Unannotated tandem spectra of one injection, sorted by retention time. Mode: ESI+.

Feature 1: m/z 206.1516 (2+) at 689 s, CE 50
strong (>30%): 206.152 84.081 58.065
medium (5-30%): 70.065 60.081 241.155
weak (<5%): 128.107 138.091 184.158 82.234 116.054 163.864 59.073 50.058 119.466 88.911 136.341 65.928

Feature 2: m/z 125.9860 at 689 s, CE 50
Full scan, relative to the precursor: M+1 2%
strong (>30%): 99.904 94.140 50.685 92.425 116.413 82.195

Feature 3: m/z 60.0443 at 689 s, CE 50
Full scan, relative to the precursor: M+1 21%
strong (>30%): 60.044 43.018
weak (<5%): 42.034 47.730 53.301

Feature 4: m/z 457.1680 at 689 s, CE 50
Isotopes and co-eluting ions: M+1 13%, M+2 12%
strong (>30%): 255.028 181.077 120.137 146.117 127.033 284.294

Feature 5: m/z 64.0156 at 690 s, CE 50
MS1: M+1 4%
strong (>30%): 45.211 41.147 49.215

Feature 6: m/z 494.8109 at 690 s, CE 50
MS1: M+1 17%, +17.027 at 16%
strong (>30%): 54.932 171.267 67.142 73.260 52.699 438.717 54.374 69.321 79.797 211.209

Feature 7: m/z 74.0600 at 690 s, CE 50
strong (>30%): 46.065
medium (5-30%): 74.060

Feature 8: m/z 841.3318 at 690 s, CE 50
strong (>30%): 110.072 237.010 373.462 171.173 468.255

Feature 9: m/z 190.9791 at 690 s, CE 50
strong (>30%): 123.988 53.932 73.821

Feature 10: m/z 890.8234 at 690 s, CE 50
strong (>30%): 413.255

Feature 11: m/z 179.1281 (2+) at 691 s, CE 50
strong (>30%): 84.081 320.626 86.551 338.969 167.560 85.957 75.005 51.648

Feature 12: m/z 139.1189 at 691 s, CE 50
strong (>30%): 139.123
medium (5-30%): 92.110 111.092 98.096 70.065 133.005

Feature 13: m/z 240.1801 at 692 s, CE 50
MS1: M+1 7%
strong (>30%): 72.817 178.036 133.869 177.434 62.466

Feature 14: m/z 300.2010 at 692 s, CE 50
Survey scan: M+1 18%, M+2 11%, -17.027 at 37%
strong (>30%): 277.226 296.338 146.174 54.970

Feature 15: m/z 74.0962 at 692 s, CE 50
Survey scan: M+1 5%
strong (>30%): 74.096
medium (5-30%): 46.065

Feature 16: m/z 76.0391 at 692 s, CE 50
strong (>30%): 76.039 51.812 73.932

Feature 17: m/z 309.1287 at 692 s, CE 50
strong (>30%): 76.022 168.199 64.103 56.604 94.841 68.684 103.143 55.854

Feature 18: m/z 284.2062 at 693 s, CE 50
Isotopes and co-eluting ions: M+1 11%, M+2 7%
strong (>30%): 155.228 101.215 135.432 146.979 158.117 50.373 147.097 148.607 104.652

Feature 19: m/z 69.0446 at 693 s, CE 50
strong (>30%): 69.045
medium (5-30%): 43.807 51.466

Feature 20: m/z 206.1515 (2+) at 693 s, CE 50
strong (>30%): 206.152 84.081
medium (5-30%): 58.065 70.065 241.154 60.081 184.157
weak (<5%): 128.107 138.091 59.073 183.149 98.096 69.033 273.074 303.763 153.271 57.475 73.110 66.594 158.308 126.091 113.079

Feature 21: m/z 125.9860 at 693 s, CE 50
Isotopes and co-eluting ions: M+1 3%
strong (>30%): 108.044 40.790 56.537 63.901 53.351 40.706

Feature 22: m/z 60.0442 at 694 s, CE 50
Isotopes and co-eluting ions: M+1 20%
strong (>30%): 60.044 43.018
weak (<5%): 42.034

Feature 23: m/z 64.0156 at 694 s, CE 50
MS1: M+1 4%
strong (>30%): 41.833 55.641

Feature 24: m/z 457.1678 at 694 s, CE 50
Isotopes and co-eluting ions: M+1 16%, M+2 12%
strong (>30%): 58.065 127.032 174.605 98.197

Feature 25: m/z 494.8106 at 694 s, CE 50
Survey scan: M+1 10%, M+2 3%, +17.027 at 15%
strong (>30%): 265.280 139.073 252.002 144.912 219.875

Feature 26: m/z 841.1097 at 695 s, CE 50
strong (>30%): 110.071 120.081
medium (5-30%): 370.770 210.236

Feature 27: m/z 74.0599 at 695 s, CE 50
strong (>30%): 46.065
medium (5-30%): 74.060

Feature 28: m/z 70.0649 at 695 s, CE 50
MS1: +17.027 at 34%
strong (>30%): 70.065

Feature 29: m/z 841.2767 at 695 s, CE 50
strong (>30%): 110.071 129.102
medium (5-30%): 499.253 152.079

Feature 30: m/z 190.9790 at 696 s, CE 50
strong (>30%): 127.583 101.722 84.000 121.200 43.223

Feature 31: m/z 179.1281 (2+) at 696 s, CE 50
strong (>30%): 84.081 228.171 147.613 70.065
medium (5-30%): 179.129 124.075 92.078 60.081 155.029 167.131 61.310 71.639

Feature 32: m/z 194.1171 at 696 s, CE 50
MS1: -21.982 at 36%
strong (>30%): 135.044 194.118 58.065
medium (5-30%): 107.049

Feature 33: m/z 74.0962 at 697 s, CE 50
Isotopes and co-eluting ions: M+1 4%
strong (>30%): 74.096
medium (5-30%): 46.065

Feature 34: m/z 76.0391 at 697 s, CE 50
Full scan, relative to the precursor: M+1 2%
strong (>30%): 61.909 47.515

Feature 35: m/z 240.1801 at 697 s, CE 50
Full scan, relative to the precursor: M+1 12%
strong (>30%): 164.761 153.990 52.392 50.048 69.814 111.638

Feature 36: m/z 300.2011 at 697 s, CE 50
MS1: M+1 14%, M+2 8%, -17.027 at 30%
strong (>30%): 71.393 150.845 268.697 63.080 75.670 125.527 70.740 162.654 283.571 89.764

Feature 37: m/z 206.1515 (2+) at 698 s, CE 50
strong (>30%): 206.152 84.081
medium (5-30%): 58.065 70.065 241.155 60.081
weak (<5%): 138.092 184.157 128.107 195.149 59.073 143.155 183.150 215.140 81.033 184.659 69.033 170.434 66.649 383.377 197.147 63.392

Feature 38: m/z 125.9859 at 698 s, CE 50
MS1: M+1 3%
strong (>30%): 108.044 84.960 48.500 58.826

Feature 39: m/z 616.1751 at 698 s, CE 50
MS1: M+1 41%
strong (>30%): 616.176 498.151 557.163 497.143
medium (5-30%): 483.128 92.026

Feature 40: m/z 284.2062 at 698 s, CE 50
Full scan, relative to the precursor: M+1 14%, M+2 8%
strong (>30%): 228.426 113.952 256.795 74.136 53.134

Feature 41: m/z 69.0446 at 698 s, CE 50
strong (>30%): 69.045
medium (5-30%): 43.395 45.778 53.760

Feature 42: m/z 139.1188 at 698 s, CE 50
strong (>30%): 139.123
medium (5-30%): 92.110 111.091 98.096 70.065 42.034 50.987

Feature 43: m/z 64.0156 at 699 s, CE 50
strong (>30%): 54.360 43.987

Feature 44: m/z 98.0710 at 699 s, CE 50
strong (>30%): 98.071 67.046 47.935

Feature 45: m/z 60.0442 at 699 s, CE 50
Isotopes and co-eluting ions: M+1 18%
strong (>30%): 60.044 43.018
weak (<5%): 40.665 53.889

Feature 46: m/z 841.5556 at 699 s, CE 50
strong (>30%): 654.362

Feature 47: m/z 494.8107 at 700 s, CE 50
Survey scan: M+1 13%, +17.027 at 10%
strong (>30%): 306.884 87.043 276.124 56.070 156.171

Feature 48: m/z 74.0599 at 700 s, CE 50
strong (>30%): 46.065
medium (5-30%): 74.060

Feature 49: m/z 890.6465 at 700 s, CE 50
strong (>30%): 493.057 850.318 449.564 421.621 695.502 500.945 421.551 556.775 522.940 471.123 494.206 592.728 557.692 514.907 462.424

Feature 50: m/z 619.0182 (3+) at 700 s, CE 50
strong (>30%): 1183.283 1401.534 217.539 203.084 252.111 186.524

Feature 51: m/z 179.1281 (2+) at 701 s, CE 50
strong (>30%): 84.081 70.065 179.129 228.171
medium (5-30%): 229.154 152.071 92.079 67.054 147.613 85.065 124.076 58.065 183.149 340.223 60.081 96.081 282.930 97.089 56.050 59.073 107.703 218.899

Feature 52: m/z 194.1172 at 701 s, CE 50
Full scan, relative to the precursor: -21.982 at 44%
strong (>30%): 135.044 194.117
medium (5-30%): 58.065 107.049 111.843

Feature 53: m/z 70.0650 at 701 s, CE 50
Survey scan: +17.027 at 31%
strong (>30%): 70.065
medium (5-30%): 48.119

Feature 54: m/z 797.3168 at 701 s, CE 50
strong (>30%): 110.071 84.081
medium (5-30%): 643.860 110.813 91.632 119.391

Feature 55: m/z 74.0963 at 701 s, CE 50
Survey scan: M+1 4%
strong (>30%): 74.096
medium (5-30%): 46.065

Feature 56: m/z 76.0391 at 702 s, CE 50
strong (>30%): 76.039 62.780 69.822

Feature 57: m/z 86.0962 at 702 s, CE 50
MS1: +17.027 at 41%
strong (>30%): 86.096 44.049

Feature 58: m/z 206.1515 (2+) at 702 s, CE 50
strong (>30%): 206.152
medium (5-30%): 84.081 58.065 70.065 241.154 60.081 184.157
weak (<5%): 138.091 183.149 128.107 98.096 240.170 195.148 59.073 144.138 352.221 85.065 130.087 284.198 147.865 85.084 56.687

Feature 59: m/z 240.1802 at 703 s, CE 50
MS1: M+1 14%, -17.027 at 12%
strong (>30%): 58.065 237.641 151.153 94.252 60.657 151.367 65.458

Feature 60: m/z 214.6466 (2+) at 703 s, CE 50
strong (>30%): 84.081 376.379 50.075 52.995 142.248

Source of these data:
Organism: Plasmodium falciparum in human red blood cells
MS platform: Thermo Orbitrap Exploris 240
Material: red blood cells
Health: infected
Time: 12 h
Strain: PfD7-GFP
Treatment: vehicle (DMSO)
Sample: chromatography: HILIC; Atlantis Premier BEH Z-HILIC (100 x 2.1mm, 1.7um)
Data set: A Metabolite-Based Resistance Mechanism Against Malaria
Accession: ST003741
